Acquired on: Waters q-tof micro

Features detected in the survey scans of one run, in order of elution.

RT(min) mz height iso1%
8.15 842.715 2.2e3 -
8.15 708.507 1.5e3 -
8.15 887.743 2.9e3 -
8.15 1009.819 2.6e3 71
8.15 924.821 2.0e3 -
8.15 960.812 1.9e3 -
8.15 946.787 1.6e3 -
8.15 832.779 1.5e3 64
8.16 1004.864 7.6e3 77
8.16 882.790 6.6e3 73
8.16 721.500 2.5e3 57
8.16 1025.793 2.3e3 58
8.16 936.819 1.8e3 -
8.16 881.749 2.7e3 -
8.16 853.724 2.3e3 -
8.16 903.719 2.3e3 90
8.17 945.786 3.0e3 -
8.17 1031.877 1.9e3 -
8.17 961.767 2.7e3 68
8.17 839.758 1.5e3 -
8.17 913.777 1.5e3 -
8.18 919.772 4.2e3 60
8.18 936.748 2.6e3 -
8.18 1030.879 2.4e3 -
8.18 884.802 3.1e3 62
8.18 1079.949 2.0e3 70
8.18 993.848 2.5e3 -
8.18 867.727 1.6e3 -
8.18 984.848 1.6e3 -
8.18 841.743 1.4e3 -
8.19 940.833 8.5e3 -
8.19 834.789 4.6e3 63
8.19 808.770 4.0e3 65
8.19 813.727 1.8e3 -
8.19 935.744 3.8e3 -
8.19 986.845 3.3e3 71
8.19 937.838 1.6e3 -
8.19 966.850 4.6e3 -
8.19 899.723 3.7e3 -
8.20 893.744 1.7e3 -
8.20 858.791 1.8e3 -
8.20 959.878 1.6e3 -
8.21 925.751 8.4e3 -
8.21 885.796 2.3e3 -
8.21 961.836 1.9e3 -
8.21 935.812 2.0e3 -
8.21 996.847 1.7e3 -
8.21 920.814 1.5e3 -
8.22 604.543 1.5e3 -
8.22 1031.885 1.5e3 -
8.22 951.844 1.4e3 -
8.22 932.859 7.5e3 -
8.22 912.825 2.9e3 -
8.22 860.800 1.6e3 -
8.22 992.860 1.8e3 -
8.22 1053.925 1.6e3 92
8.23 950.762 4.9e3 -
8.23 889.784 2.8e3 -
8.23 910.820 1.0e4 60
8.23 603.533 4.2e3 33
8.23 946.846 1.9e3 34
8.24 900.733 3.5e3 -
8.24 961.813 1.9e3 -
8.24 935.786 1.9e3 -
8.25 880.820 1.1e4 -
8.25 995.889 2.1e3 -
8.25 867.781 1.5e3 -
8.25 577.519 8.5e3 48
8.25 957.851 3.4e3 -
8.25 889.756 2.3e3 45
8.25 951.767 2.1e3 -
8.25 925.839 2.0e3 -
8.25 605.542 1.6e3 -
8.25 579.535 1.5e3 48
8.26 975.774 2.8e3 72
8.26 983.884 1.7e3 -
8.27 1159.971 1.4e3 -
8.28 551.505 8.5e3 45
8.28 858.807 2.4e3 -
8.28 859.791 2.0e3 -
8.29 663.455 8.2e3 44
8.29 1020.953 2.5e3 -
8.29 962.846 2.4e3 69
8.30 673.591 8.3e3 55
8.30 161.133 4.4e3 16
8.30 175.149 2.0e3 -
8.30 1019.948 1.9e3 -
8.30 147.117 3.0e3 -
8.30 135.117 2.8e3 19
8.30 243.211 2.5e3 -
8.30 367.337 1.4e3 -
8.31 969.861 7.2e3 76
8.31 699.607 5.0e3 -
8.31 338.342 3.8e3 20
8.31 233.226 2.1e3 -
8.31 998.887 1.9e3 56
8.31 149.132 1.9e3 -
8.31 790.562 1.6e3 -
8.31 895.808 1.6e3 -
8.31 259.242 1.5e3 -
8.31 203.179 1.5e3 -
8.31 694.650 7.5e3 49
8.32 961.832 3.5e3 64
8.32 700.610 2.6e3 26
8.32 1009.896 1.6e3 -
8.32 1021.891 2.0e3 80
8.32 971.861 1.9e3 -
8.32 888.806 1.9e3 -
8.32 647.582 1.5e3 47
8.32 834.792 9.0e3 58
8.32 985.822 5.5e3 62
8.32 817.762 1.5e3 -
8.33 1006.882 6.6e3 82
8.33 726.626 2.1e3 38
8.33 383.332 1.9e3 -
8.33 1012.850 1.8e3 -
8.33 875.808 1.6e3 -
8.33 938.776 2.1e3 44
8.33 937.777 2.0e3 -
8.33 561.522 1.9e3 -
8.33 925.748 1.8e3 35
8.33 720.668 7.7e3 50
8.33 995.878 5.5e3 81
8.34 725.621 4.2e3 35
8.34 563.541 3.4e3 -
8.34 840.794 2.5e3 -
8.34 913.756 2.5e3 -
8.34 921.791 6.1e3 70
8.34 942.848 5.5e3 -
8.34 861.810 3.8e3 -
8.34 958.867 3.7e3 -
8.34 746.682 2.8e3 56
8.34 915.783 2.0e3 -
8.34 875.818 2.5e3 -
8.34 1033.896 1.9e3 -
8.35 975.780 7.5e3 68
8.35 813.733 6.8e3 47
8.35 829.711 4.6e3 -
8.35 849.803 2.8e3 -
8.35 1002.806 1.9e3 -
8.35 968.841 1.7e3 -
8.35 741.596 1.5e3 -
8.35 808.777 8.4e3 55
8.35 860.807 5.2e3 -
8.35 535.509 4.7e3 33
8.35 901.836 1.7e3 -
8.35 722.512 1.6e3 -
8.35 948.814 1.5e3 -
8.36 840.754 4.0e3 -
8.36 836.795 2.8e3 46
8.36 1032.893 2.7e3 -
8.36 791.750 1.9e3 69
8.36 1034.900 1.5e3 49
8.36 911.749 8.3e3 58
8.36 897.755 4.9e3 -
8.36 949.760 8.5e3 64
8.36 1001.794 3.4e3 56
8.36 1011.840 2.3e3 -
8.36 867.814 2.0e3 -
8.37 855.729 4.1e3 -
8.37 937.764 3.6e3 59
8.37 787.717 3.4e3 56
8.37 863.812 1.6e3 -
8.37 885.731 8.7e3 59
8.37 839.746 6.5e3 -
8.37 537.524 4.2e3 35
8.37 1066.915 3.8e3 74
8.37 782.765 3.8e3 -
8.37 1041.904 3.6e3 -
8.37 509.491 3.2e3 37
8.37 897.771 2.5e3 -
8.37 803.695 1.8e3 45
8.37 947.809 1.8e3 -
8.37 869.759 1.2e4 62
8.37 772.696 4.3e3 62
8.37 923.784 2.0e3 -
8.37 783.758 1.6e3 -
8.37 561.530 1.5e3 -
8.38 885.808 1.7e3 -
8.38 777.660 1.5e3 -
8.38 1040.899 5.3e3 -
8.38 888.836 2.1e3 42
8.38 1033.881 1.6e3 -
8.38 941.789 1.9e3 -
8.39 664.453 2.2e3 -
8.39 908.799 1.7e3 -
8.39 843.745 4.8e3 84
8.39 859.714 3.7e3 52
8.39 968.863 3.3e3 -
8.40 288.923 1.4e3 -
8.40 918.830 3.6e3 -
8.41 908.775 3.4e3 -
8.41 914.839 1.7e3 -
8.41 917.811 6.1e3 -
8.41 923.739 3.0e3 -
8.41 861.801 2.1e3 -
8.41 867.774 1.9e3 68
8.41 931.752 1.8e3 87
8.41 948.804 1.5e3 -
8.41 708.511 1.5e3 -
